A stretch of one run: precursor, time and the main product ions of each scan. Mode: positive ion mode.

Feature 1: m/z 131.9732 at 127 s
S above 30% of base peak: 88.0217 / 91.0293 / 97.0079 / 97.0274 / 99.0153 / 100.0287 / 110.1146 / 113.0629 / 113.9583 / 131.9722.

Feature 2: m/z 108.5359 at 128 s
S above 30% of base peak: 77.9959 / 90.9487 / 92.0507 / 92.9474 / 96.0100. M 10-30%: 98.9975 / 99.1242.

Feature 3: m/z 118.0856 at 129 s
S above 30% of base peak: 118.0868. M 10-30%: 99.0430.

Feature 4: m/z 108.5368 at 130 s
S above 30% of base peak: 97.5137 / 98.5104. M 10-30%: 100.1143. W below 10%: 95.3333 / 98.8295 / 99.0312 / 99.3262 / 99.8598.

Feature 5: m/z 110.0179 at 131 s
S above 30% of base peak: 87.0028 / 90.0664 / 96.0078 / 99.0127 / 106.0147. M 10-30%: 88.0211 / 91.0293 / 96.1346 / 96.8826 / 98.9006 / 98.9243 / 99.9273.

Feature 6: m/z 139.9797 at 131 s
S above 30% of base peak: 84.9584 / 102.9694 / 122.0228 / 132.9675 / 139.9796. W below 10%: 90.0476.

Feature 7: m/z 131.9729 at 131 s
S above 30% of base peak: 109.0242 / 113.9619 / 131.9735.

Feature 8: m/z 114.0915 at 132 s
S above 30% of base peak: 113.9609 / 114.0913 / 114.1116. M 10-30%: 114.1817.

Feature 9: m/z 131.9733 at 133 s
S above 30% of base peak: 114.1029 / 131.9766. M 10-30%: 113.9609. W below 10%: 118.1346.

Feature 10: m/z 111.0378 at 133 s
S above 30% of base peak: 87.0039 / 88.0226 / 96.0091 / 97.0039 / 97.0280 / 99.0131 / 108.9619. M 10-30%: 79.0143 / 92.9531 / 100.0267 / 102.8779. W below 10%: 102.0609.

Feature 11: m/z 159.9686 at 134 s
S above 30% of base peak: 118.9396 / 125.9830 / 127.0742 / 132.0887 / 138.9825 / 141.9617 / 143.9963 / 159.9713. M 10-30%: 98.9658 / 126.0098 / 131.9744. W below 10%: 126.1325 / 139.0341.

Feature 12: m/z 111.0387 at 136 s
S above 30% of base peak: 82.5335 / 88.0210 / 90.5218 / 98.5117 / 99.0094 / 107.5167. W below 10%: 88.3149.

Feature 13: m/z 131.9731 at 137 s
S above 30% of base peak: 99.0094 / 111.0156 / 113.9589 / 131.9745.

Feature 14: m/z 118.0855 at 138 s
S above 30% of base peak: 116.9707 / 118.0854. M 10-30%: 117.9639 / 118.1411.

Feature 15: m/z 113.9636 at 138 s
S above 30% of base peak: 94.0430 / 113.9609.

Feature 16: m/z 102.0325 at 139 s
S above 30% of base peak: 88.0210 / 97.0280 / 98.0346. M 10-30%: 79.0175 / 89.0712.

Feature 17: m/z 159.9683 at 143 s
S above 30% of base peak: 97.9688 / 117.9596 / 135.9735 / 141.9585 / 145.0398 / 159.9688.

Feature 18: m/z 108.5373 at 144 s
S above 30% of base peak: 81.3996 / 87.0064 / 98.5118. M 10-30%: 96.0089 / 98.7465 / 99.4490. W below 10%: 75.3225 / 98.5944 / 102.1775.

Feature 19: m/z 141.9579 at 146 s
S above 30% of base peak: 79.0158 / 83.0201 / 111.0428 / 114.0884 / 118.0267 / 131.0331. M 10-30%: 131.1173.

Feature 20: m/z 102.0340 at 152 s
S above 30% of base peak: 88.0209. M 10-30%: 79.0166 / 84.9548 / 84.9805 / 97.0276 / 100.0347.

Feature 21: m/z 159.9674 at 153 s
S above 30% of base peak: 131.9791 / 136.9535 / 138.9897 / 141.9584 / 142.9525 / 143.1047 / 159.9669. M 10-30%: 143.9335.

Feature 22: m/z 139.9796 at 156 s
S above 30% of base peak: 84.9587 / 98.9579 / 102.9704 / 113.9609 / 139.9803. M 10-30%: 111.9684 / 114.9797 / 120.9798.

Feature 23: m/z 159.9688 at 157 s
S above 30% of base peak: 97.9660 / 113.9608 / 131.9699 / 159.9688.

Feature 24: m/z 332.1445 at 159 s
S above 30% of base peak: 149.0601 / 273.9576 / 305.2108 / 315.1537. M 10-30%: 107.0673 / 150.0630 / 237.9554 / 240.1499 / 250.9429 / 252.9340 / 256.9046 / 284.9266 / 288.9169 / 295.2325 / 297.1587 / 324.9154. W below 10%: 291.9490 / 315.2843.

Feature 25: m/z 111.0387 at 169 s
S above 30% of base peak: 79.0157 / 89.0187 / 99.0113 / 100.0585.

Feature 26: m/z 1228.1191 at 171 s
S above 30% of base peak: 307.1114 / 922.0112 / 923.0179. M 10-30%: 220.0637 / 238.0771 / 293.1289 / 308.1142 / 587.9661 / 1096.4491. W below 10%: 431.9398 / 819.2783 / 853.9543 / 922.1042 / 922.1877 / 922.5862 / 943.9629 / 1150.7870 / 1184.0272.

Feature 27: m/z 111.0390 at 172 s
S above 30% of base peak: 76.5994 / 90.5255 / 98.5085 / 99.0102 / 99.5085 / 99.5323. M 10-30%: 100.6041 / 108.0157.

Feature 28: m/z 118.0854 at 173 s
S above 30% of base peak: 118.0861. M 10-30%: 107.5203.

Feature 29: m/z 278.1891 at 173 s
S above 30% of base peak: 117.0670 / 155.0761 / 207.8421 / 218.1054 / 224.1416 / 237.0638 / 243.1629 / 262.0601. M 10-30%: 233.1318 / 273.1125.

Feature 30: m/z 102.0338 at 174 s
S above 30% of base peak: 79.0157 / 88.0209 / 89.0167 / 97.0274.

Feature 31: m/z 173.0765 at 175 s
S above 30% of base peak: 117.0695 / 140.9581 / 173.0795. M 10-30%: 131.9242 / 154.9944.

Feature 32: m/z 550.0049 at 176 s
S above 30% of base peak: 151.9775 / 187.9674 / 227.9824 / 250.9051 / 346.8487 / 449.1924 / 462.0150 / 464.9166 / 526.9890 / 527.4963 / 529.0544 / 534.7762 / 540.5010 / 545.9544. M 10-30%: 352.8312 / 446.8529 / 502.8219 / 526.5060.

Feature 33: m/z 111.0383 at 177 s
S above 30% of base peak: 88.0242 / 96.0081 / 99.0129. M 10-30%: 77.9976 / 87.0026 / 97.0251 / 99.1043 / 99.1221 / 100.0326 / 101.0752. W below 10%: 80.0582.

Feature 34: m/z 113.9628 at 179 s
S above 30% of base peak: 113.9885 / 114.0564 / 114.0918. M 10-30%: 113.0608.

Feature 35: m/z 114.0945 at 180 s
S above 30% of base peak: 83.0399 / 114.0922. M 10-30%: 96.0820.

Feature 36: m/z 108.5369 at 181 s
S above 30% of base peak: 91.0235 / 96.0079 / 97.0274. W below 10%: 76.9791.

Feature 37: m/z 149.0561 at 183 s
S above 30% of base peak: 87.0415 / 105.0365 / 113.9587 / 130.9578 / 131.9721 / 149.0580.

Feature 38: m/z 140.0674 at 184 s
S above 30% of base peak: 84.9584 / 96.0761 / 102.9696 / 120.9772 / 121.0147 / 121.0409 / 140.0668. M 10-30%: 100.0743 / 103.9534 / 116.9663.

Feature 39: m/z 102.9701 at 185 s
S above 30% of base peak: 88.0238 / 89.1218 / 91.0272 / 97.0281.

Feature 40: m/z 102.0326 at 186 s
S above 30% of base peak: 88.0224 / 97.0271 / 99.0033.

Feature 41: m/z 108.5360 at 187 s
S above 30% of base peak: 88.9454 / 90.9439 / 96.0079.

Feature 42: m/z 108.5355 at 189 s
S above 30% of base peak: 90.9439 / 92.0334 / 96.0157 / 97.0254.

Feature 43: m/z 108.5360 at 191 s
S above 30% of base peak: 98.5120. M 10-30%: 87.0044 / 90.9477 / 97.8496 / 98.0109. W below 10%: 75.3190 / 97.5293 / 97.7198 / 106.1723 / 108.5327.

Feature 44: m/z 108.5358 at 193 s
S above 30% of base peak: 98.5117. M 10-30%: 96.0060. W below 10%: 98.7799 / 99.3478.

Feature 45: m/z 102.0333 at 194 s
S above 30% of base peak: 79.0140 / 88.0218 / 97.0274. M 10-30%: 84.9566.

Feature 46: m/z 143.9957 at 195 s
S above 30% of base peak: 82.0213 / 84.9712 / 88.0273 / 102.0328 / 108.9827 / 120.9798 / 121.9613 / 122.0206 / 125.9875 / 130.0236. M 10-30%: 78.9980.

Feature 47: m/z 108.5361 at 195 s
S above 30% of base peak: 86.9987 / 97.5156 / 98.5109. W below 10%: 102.3443.

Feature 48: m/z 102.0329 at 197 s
S above 30% of base peak: 79.0191 / 79.0387 / 88.0218 / 97.0254 / 100.0267.

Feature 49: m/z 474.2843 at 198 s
S above 30% of base peak: 133.0844 / 147.0978 / 284.9268 / 296.8916 / 300.9610 / 331.2239 / 340.8734 / 353.9226 / 406.0028 / 413.2570 / 429.2502 / 429.9012 / 435.8114 / 441.1396 / 457.2614 / 458.2968 / 459.2633 / 468.9117.

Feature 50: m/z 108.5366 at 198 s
S above 30% of base peak: 87.0064 / 96.0080 / 97.5136 / 98.5120. M 10-30%: 87.8130 / 99.0074 / 100.1838.

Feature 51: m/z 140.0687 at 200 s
S above 30% of base peak: 80.9482 / 102.9680 / 120.0131 / 120.9781 / 140.0704. M 10-30%: 122.1129.

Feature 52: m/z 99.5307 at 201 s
S above 30% of base peak: 87.0045 / 88.0229 / 97.0298.

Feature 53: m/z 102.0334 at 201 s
S above 30% of base peak: 79.0159 / 84.9585 / 88.0218 / 97.0157 / 97.0294 / 100.0307. M 10-30%: 97.1117.

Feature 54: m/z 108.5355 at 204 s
S above 30% of base peak: 79.6620 / 98.5114. M 10-30%: 98.4681. W below 10%: 87.9826 / 98.0641.

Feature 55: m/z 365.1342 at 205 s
S above 30% of base peak: 119.8389 / 143.0927 / 165.0853 / 192.1826 / 202.8654 / 251.1130 / 261.1293 / 276.0277 / 347.3190 / 358.3003 / 365.1321. M 10-30%: 178.9559 / 266.9452 / 295.8408 / 349.2016 / 349.3931.

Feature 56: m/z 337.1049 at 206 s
S above 30% of base peak: 91.8905 / 111.0910 / 180.0667 / 193.0131 / 251.9928 / 278.8823 / 319.2928 / 320.3629 / 321.1427 / 337.1070. M 10-30%: 295.0107 / 319.8970. W below 10%: 309.9070.

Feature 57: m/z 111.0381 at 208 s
S above 30% of base peak: 79.0812 / 88.0232 / 93.0394 / 94.0488 / 96.0061 / 97.0295 / 99.0127 / 105.0203 / 105.9616 / 108.0145 / 111.0344. M 10-30%: 77.9942 / 79.0299 / 91.0274.

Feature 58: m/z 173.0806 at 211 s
S above 30% of base peak: 148.9807 / 155.9861 / 156.9833. W below 10%: 147.1616.

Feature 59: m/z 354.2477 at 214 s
S above 30% of base peak: 125.0944 / 191.1288 / 204.9693 / 220.9363 / 223.0422 / 239.0394 / 273.0341 / 276.2297 / 288.9173 / 296.9775 / 308.3274 / 312.9734 / 329.9952 / 334.8593 / 336.2394 / 340.3344. M 10-30%: 352.1786.

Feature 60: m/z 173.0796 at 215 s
S above 30% of base peak: 143.1023 / 155.0688 / 173.0823. M 10-30%: 114.0883. W below 10%: 145.9750.

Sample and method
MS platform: maXis
Sample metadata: run type: blank; method: C18 positive ESI, maXis Q-TOF
Project: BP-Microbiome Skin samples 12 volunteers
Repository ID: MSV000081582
